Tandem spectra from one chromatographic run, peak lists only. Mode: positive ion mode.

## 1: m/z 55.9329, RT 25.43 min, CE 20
| m/z | rel. int. |
|---|---|
| 48.8774 | 450 |
| 55.9332 | 999 |

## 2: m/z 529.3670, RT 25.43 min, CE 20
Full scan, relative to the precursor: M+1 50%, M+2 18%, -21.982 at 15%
| m/z | rel. int. |
|---|---|
| 54.9038 | 214 |
| 218.0721 | 214 |
| 252.8495 | 595 |
| 253.7307 | 214 |
| 256.0644 | 214 |
| 299.3640 | 214 |
| 315.1721 | 714 |
| 316.7751 | 214 |
| 369.4460 | 214 |
| 390.8213 | 999 |
| 395.3051 | 214 |
| 461.0366 | 214 |
| 514.4370 | 214 |

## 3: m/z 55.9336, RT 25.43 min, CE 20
| m/z | rel. int. |
|---|---|
| 55.9334 | 999 |
| 55.9558 | 245 |

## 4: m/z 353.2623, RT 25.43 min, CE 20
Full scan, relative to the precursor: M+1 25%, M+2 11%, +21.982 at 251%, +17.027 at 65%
| m/z | rel. int. |
|---|---|
| 108.9507 | 230 |
| 200.9719 | 230 |
| 203.0363 | 999 |
| 240.0601 | 230 |
| 246.2459 | 230 |
| 306.3415 | 230 |

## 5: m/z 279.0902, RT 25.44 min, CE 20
| m/z | rel. int. |
|---|---|
| 43.0549 | 999 |
| 55.9336 | 540 |
| 56.9399 | 639 |
| 63.9580 | 147 |
| 90.9471 | 688 |
| 114.9822 | 934 |
| 118.9407 | 491 |
| 135.9477 | 540 |
| 158.9705 | 720 |
| 172.0157 | 770 |
| 173.0494 | 344 |
| 177.0022 | 819 |
| 178.9718 | 590 |
| 179.9996 | 410 |
| 180.9808 | 524 |
| 201.0398 | 229 |
| 205.0119 | 655 |
| 219.0300 | 688 |
| 234.7807 | 147 |
| 238.0163 | 573 |
| 256.9051 | 147 |

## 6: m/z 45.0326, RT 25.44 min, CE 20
| m/z | rel. int. |
|---|---|
| 44.5609 | 999 |
| 44.9500 | 999 |

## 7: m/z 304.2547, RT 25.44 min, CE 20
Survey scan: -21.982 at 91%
| m/z | rel. int. |
|---|---|
| 63.0487 | 130 |
| 81.0678 | 999 |
| 113.0586 | 565 |
| 135.9181 | 579 |
| 136.0978 | 130 |
| 168.8964 | 565 |
| 184.0255 | 420 |
| 241.0449 | 130 |
| 246.7197 | 130 |
| 259.2020 | 666 |

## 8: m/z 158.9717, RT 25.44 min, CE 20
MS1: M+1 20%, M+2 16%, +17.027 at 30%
| m/z | rel. int. |
|---|---|
| 45.1061 | 120 |
| 52.5264 | 386 |
| 55.8570 | 120 |
| 55.9327 | 706 |
| 56.9424 | 999 |
| 60.4014 | 120 |
| 115.2538 | 120 |
| 117.5549 | 120 |
| 118.7902 | 120 |

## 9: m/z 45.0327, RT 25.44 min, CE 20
| m/z | rel. int. |
|---|---|
| 43.0175 | 999 |

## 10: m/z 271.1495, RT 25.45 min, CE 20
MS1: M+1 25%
| m/z | rel. int. |
|---|---|
| 55.9338 | 999 |
| 56.0497 | 999 |
| 74.9686 | 110 |
| 96.9520 | 110 |
| 130.9747 | 512 |
| 174.8989 | 110 |
| 243.8397 | 110 |
| 254.2401 | 512 |
| 258.9446 | 110 |

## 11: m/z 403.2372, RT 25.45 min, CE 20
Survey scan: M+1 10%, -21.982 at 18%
| m/z | rel. int. |
|---|---|
| 85.9125 | 150 |
| 118.8399 | 150 |
| 128.0428 | 150 |
| 173.1448 | 150 |
| 180.8477 | 999 |
| 211.1967 | 150 |
| 248.8499 | 150 |
| 264.1758 | 150 |
| 321.0695 | 150 |
| 403.2348 | 882 |

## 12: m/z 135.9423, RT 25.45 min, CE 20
| m/z | rel. int. |
|---|---|
| 43.8254 | 225 |
| 54.6455 | 225 |
| 55.0903 | 225 |
| 56.2064 | 225 |
| 62.3096 | 225 |
| 62.9454 | 999 |
| 101.8105 | 225 |
| 120.8375 | 225 |

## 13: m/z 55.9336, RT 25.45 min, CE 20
| m/z | rel. int. |
|---|---|
| 40.4310 | 200 |
| 41.1850 | 200 |
| 55.9338 | 999 |

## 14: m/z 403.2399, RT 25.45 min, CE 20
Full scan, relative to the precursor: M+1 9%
| m/z | rel. int. |
|---|---|
| 102.9333 | 257 |
| 172.0313 | 999 |
| 313.7778 | 257 |
| 325.3135 | 257 |
| 336.6593 | 257 |
| 341.9280 | 913 |

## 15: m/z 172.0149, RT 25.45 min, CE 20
| m/z | rel. int. |
|---|---|
| 41.4426 | 999 |
| 50.5820 | 999 |
| 69.8523 | 999 |
| 89.7031 | 999 |
| 89.9623 | 999 |
| 128.3934 | 999 |
| 131.2911 | 999 |
| 160.6493 | 999 |
| 162.8943 | 999 |

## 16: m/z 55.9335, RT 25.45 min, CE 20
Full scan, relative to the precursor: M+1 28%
| m/z | rel. int. |
|---|---|
| 42.1499 | 150 |
| 51.5874 | 150 |
| 52.0263 | 150 |
| 55.9328 | 999 |

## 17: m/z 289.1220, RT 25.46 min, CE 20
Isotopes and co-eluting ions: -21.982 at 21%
| m/z | rel. int. |
|---|---|
| 45.9502 | 191 |
| 71.0884 | 531 |
| 97.8626 | 191 |
| 133.9022 | 638 |
| 134.9925 | 191 |
| 146.9785 | 191 |
| 189.9514 | 808 |
| 195.9455 | 808 |
| 203.9966 | 298 |
| 230.0244 | 361 |
| 283.7515 | 191 |
| 289.1221 | 999 |

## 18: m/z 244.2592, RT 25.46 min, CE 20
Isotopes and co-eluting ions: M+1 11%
| m/z | rel. int. |
|---|---|
| 46.9927 | 170 |
| 58.0645 | 754 |
| 98.8821 | 170 |
| 103.9435 | 170 |
| 110.1021 | 170 |
| 113.8693 | 170 |
| 132.0901 | 170 |
| 134.8962 | 999 |
| 151.8815 | 170 |
| 215.8681 | 170 |

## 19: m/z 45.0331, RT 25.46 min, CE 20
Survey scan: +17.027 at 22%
| m/z | rel. int. |
|---|---|
| 44.9300 | 999 |

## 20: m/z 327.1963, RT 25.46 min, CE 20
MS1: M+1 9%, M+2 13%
| m/z | rel. int. |
|---|---|
| 44.0127 | 542 |
| 45.0342 | 571 |
| 45.0475 | 285 |
| 57.9712 | 357 |
| 75.9379 | 128 |
| 113.0573 | 128 |
| 133.0857 | 999 |
| 158.9406 | 128 |
| 160.9842 | 128 |
| 209.9359 | 342 |
| 219.8537 | 128 |
| 252.0073 | 185 |
| 267.8032 | 628 |
| 285.2626 | 128 |
| 295.2421 | 128 |
| 301.6800 | 128 |
| 317.2816 | 128 |

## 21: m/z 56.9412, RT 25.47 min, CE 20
| m/z | rel. int. |
|---|---|
| 41.3789 | 999 |
| 43.6507 | 999 |
| 46.7700 | 999 |
| 53.4128 | 999 |

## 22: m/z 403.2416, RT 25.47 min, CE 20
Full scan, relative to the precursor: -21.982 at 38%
| m/z | rel. int. |
|---|---|
| 42.0458 | 54 |
| 61.9256 | 54 |
| 68.0383 | 54 |
| 139.0176 | 209 |
| 155.1922 | 54 |
| 243.2167 | 54 |
| 276.9149 | 60 |
| 278.8642 | 54 |
| 300.9082 | 174 |
| 307.9529 | 54 |
| 341.7540 | 54 |
| 357.7015 | 54 |
| 358.8593 | 239 |
| 403.2411 | 999 |

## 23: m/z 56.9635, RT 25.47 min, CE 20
| m/z | rel. int. |
|---|---|
| 53.3841 | 187 |
| 56.9632 | 999 |

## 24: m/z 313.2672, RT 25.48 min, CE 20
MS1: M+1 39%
| m/z | rel. int. |
|---|---|
| 40.0482 | 125 |
| 45.0320 | 902 |
| 110.0180 | 125 |
| 149.9008 | 999 |
| 155.9097 | 125 |
| 167.9519 | 125 |
| 183.9065 | 513 |
| 215.7527 | 125 |
| 234.1213 | 125 |
| 293.3035 | 125 |
| 304.7837 | 125 |
| 311.2771 | 125 |

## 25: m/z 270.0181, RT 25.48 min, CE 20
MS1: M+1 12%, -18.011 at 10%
| m/z | rel. int. |
|---|---|
| 43.0218 | 739 |
| 45.0323 | 840 |
| 53.0370 | 492 |
| 57.9519 | 130 |
| 92.0916 | 130 |
| 131.9240 | 261 |
| 141.9798 | 130 |
| 145.1833 | 130 |
| 148.8844 | 130 |
| 149.0128 | 637 |
| 163.0728 | 680 |
| 213.8592 | 130 |
| 228.2331 | 130 |
| 253.1777 | 130 |
| 254.2428 | 999 |
| 262.1259 | 130 |

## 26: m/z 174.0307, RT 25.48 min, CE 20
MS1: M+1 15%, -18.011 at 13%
| m/z | rel. int. |
|---|---|
| 50.0147 | 825 |
| 55.0532 | 999 |
| 55.9336 | 912 |
| 57.0367 | 195 |
| 102.0073 | 195 |
| 145.8811 | 195 |

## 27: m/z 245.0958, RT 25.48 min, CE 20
| m/z | rel. int. |
|---|---|
| 45.3333 | 152 |
| 50.3799 | 152 |
| 57.0663 | 999 |
| 59.6901 | 152 |
| 64.1542 | 152 |
| 72.9361 | 694 |
| 79.3026 | 152 |
| 87.5725 | 152 |
| 87.9406 | 152 |
| 91.1604 | 152 |
| 92.9001 | 508 |
| 98.4824 | 152 |
| 113.2930 | 152 |
| 125.0794 | 152 |
| 128.8426 | 152 |
| 136.1088 | 152 |
| 187.3345 | 169 |
| 195.9659 | 762 |

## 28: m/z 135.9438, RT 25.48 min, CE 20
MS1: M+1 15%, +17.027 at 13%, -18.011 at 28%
| m/z | rel. int. |
|---|---|
| 40.0482 | 999 |
| 87.9582 | 999 |
| 126.1045 | 999 |
| 126.9531 | 999 |

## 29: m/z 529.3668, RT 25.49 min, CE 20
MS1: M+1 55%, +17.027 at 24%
| m/z | rel. int. |
|---|---|
| 45.0324 | 999 |
| 92.9837 | 112 |
| 137.9929 | 112 |
| 166.0508 | 112 |
| 218.9917 | 437 |
| 238.8732 | 112 |
| 271.7501 | 112 |
| 272.8446 | 112 |
| 311.7820 | 112 |
| 315.1658 | 112 |
| 318.3604 | 112 |
| 319.3707 | 112 |
| 322.8970 | 112 |
| 326.9995 | 112 |
| 327.7930 | 112 |
| 336.2495 | 437 |
| 339.0630 | 112 |
| 347.1036 | 112 |
| 352.8372 | 112 |
| 359.1930 | 450 |
| 370.9186 | 325 |
| 371.6879 | 112 |
| 385.2697 | 112 |
| 392.1022 | 112 |
| 413.1549 | 112 |
| 455.8709 | 400 |
| 457.3722 | 112 |
| 473.9705 | 112 |
| 479.0207 | 112 |
| 504.3415 | 112 |
| 504.8146 | 112 |
| 527.7441 | 112 |

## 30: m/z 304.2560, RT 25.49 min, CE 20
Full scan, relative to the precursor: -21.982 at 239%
| m/z | rel. int. |
|---|---|
| 78.0535 | 150 |
| 80.9473 | 999 |
| 99.9446 | 150 |
| 114.9571 | 882 |
| 117.9063 | 849 |
| 159.1924 | 150 |
| 162.8959 | 616 |
| 171.9370 | 150 |
| 176.0210 | 150 |
| 201.0078 | 649 |
| 219.1693 | 300 |

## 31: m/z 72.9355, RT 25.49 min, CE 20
| m/z | rel. int. |
|---|---|
| 45.5654 | 214 |
| 49.4283 | 214 |
| 55.4654 | 214 |
| 55.9337 | 999 |
| 61.2644 | 214 |
| 64.7372 | 214 |
| 67.9865 | 214 |

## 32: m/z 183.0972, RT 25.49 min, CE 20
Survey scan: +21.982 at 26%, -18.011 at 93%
| m/z | rel. int. |
|---|---|
| 50.0149 | 999 |
| 67.0643 | 250 |
| 72.9197 | 250 |
| 140.0834 | 250 |
| 177.9950 | 250 |
| 179.0850 | 250 |

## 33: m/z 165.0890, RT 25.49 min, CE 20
| m/z | rel. int. |
|---|---|
| 43.8920 | 999 |
| 56.2913 | 999 |
| 89.4621 | 999 |
| 111.3027 | 999 |
| 117.0221 | 999 |
| 152.8515 | 999 |
| 153.0245 | 999 |

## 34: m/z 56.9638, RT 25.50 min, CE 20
| m/z | rel. int. |
|---|---|
| 44.2561 | 529 |
| 46.6175 | 529 |
| 48.1930 | 529 |
| 56.9625 | 999 |

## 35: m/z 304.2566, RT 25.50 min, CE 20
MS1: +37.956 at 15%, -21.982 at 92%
| m/z | rel. int. |
|---|---|
| 41.0369 | 999 |
| 109.9024 | 337 |
| 113.0036 | 325 |
| 142.9477 | 421 |
| 143.9723 | 518 |
| 165.9984 | 518 |
| 167.8689 | 241 |
| 173.0479 | 445 |
| 198.9831 | 289 |
| 215.1302 | 722 |
| 263.9996 | 433 |
| 271.8278 | 108 |
| 280.0255 | 108 |

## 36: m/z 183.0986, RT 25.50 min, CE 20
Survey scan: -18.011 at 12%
| m/z | rel. int. |
|---|---|
| 58.0429 | 999 |
| 103.8987 | 999 |
| 119.0747 | 999 |
| 120.0871 | 999 |

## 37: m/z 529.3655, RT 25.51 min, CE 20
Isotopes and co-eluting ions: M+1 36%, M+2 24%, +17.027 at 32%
| m/z | rel. int. |
|---|---|
| 44.0585 | 999 |
| 46.0355 | 195 |
| 57.9771 | 195 |
| 80.0799 | 195 |
| 117.0527 | 195 |
| 122.8813 | 195 |
| 127.8508 | 195 |
| 134.8209 | 195 |
| 143.9304 | 195 |
| 147.0795 | 565 |
| 158.0680 | 195 |
| 159.9429 | 195 |
| 163.8606 | 195 |
| 209.1136 | 825 |
| 209.8284 | 195 |
| 210.9573 | 500 |
| 281.2841 | 195 |
| 298.1470 | 195 |
| 308.6870 | 195 |
| 316.9317 | 195 |
| 335.4175 | 195 |
| 337.0257 | 195 |
| 391.9560 | 195 |
| 432.6665 | 195 |
| 455.9078 | 195 |
| 463.8419 | 195 |
| 485.3334 | 608 |

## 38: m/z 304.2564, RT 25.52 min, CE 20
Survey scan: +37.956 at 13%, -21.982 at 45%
| m/z | rel. int. |
|---|---|
| 44.9121 | 195 |
| 57.0725 | 912 |
| 149.9244 | 999 |
| 159.9707 | 195 |
| 171.2144 | 195 |
| 173.1944 | 195 |
| 183.9339 | 847 |
| 223.0016 | 195 |
| 229.1458 | 195 |
| 281.9464 | 695 |
| 293.8017 | 195 |
| 296.2611 | 195 |

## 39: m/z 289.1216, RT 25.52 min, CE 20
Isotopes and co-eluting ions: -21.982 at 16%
| m/z | rel. int. |
|---|---|
| 55.9352 | 439 |
| 82.0070 | 219 |
| 83.9858 | 219 |
| 117.0527 | 219 |
| 172.9858 | 999 |
| 222.0263 | 219 |
| 232.8297 | 828 |
| 277.1922 | 219 |
| 283.7356 | 219 |
| 286.9854 | 219 |

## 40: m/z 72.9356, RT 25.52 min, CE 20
| m/z | rel. int. |
|---|---|
| 44.9500 | 214 |
| 50.7733 | 214 |
| 55.9344 | 999 |
| 56.4801 | 214 |
| 64.4466 | 214 |
| 66.1510 | 214 |
| 69.6292 | 214 |

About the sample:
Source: Homo sapiens
Acquired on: Bruker TIMS tof MS
Preparation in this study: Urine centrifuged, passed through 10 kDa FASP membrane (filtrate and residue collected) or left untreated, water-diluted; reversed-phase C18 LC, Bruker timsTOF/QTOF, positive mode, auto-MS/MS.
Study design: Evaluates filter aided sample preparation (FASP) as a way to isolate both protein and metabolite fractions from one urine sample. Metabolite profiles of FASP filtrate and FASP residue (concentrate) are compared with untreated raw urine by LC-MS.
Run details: extract: FASP filtrate; material: urine; sample source: Urine; chromatography: Reversed phase; Bruker Intensity Solo 1.8 C18-2 (2.1 × 100 mm 1.8 μm 90 Å)
Data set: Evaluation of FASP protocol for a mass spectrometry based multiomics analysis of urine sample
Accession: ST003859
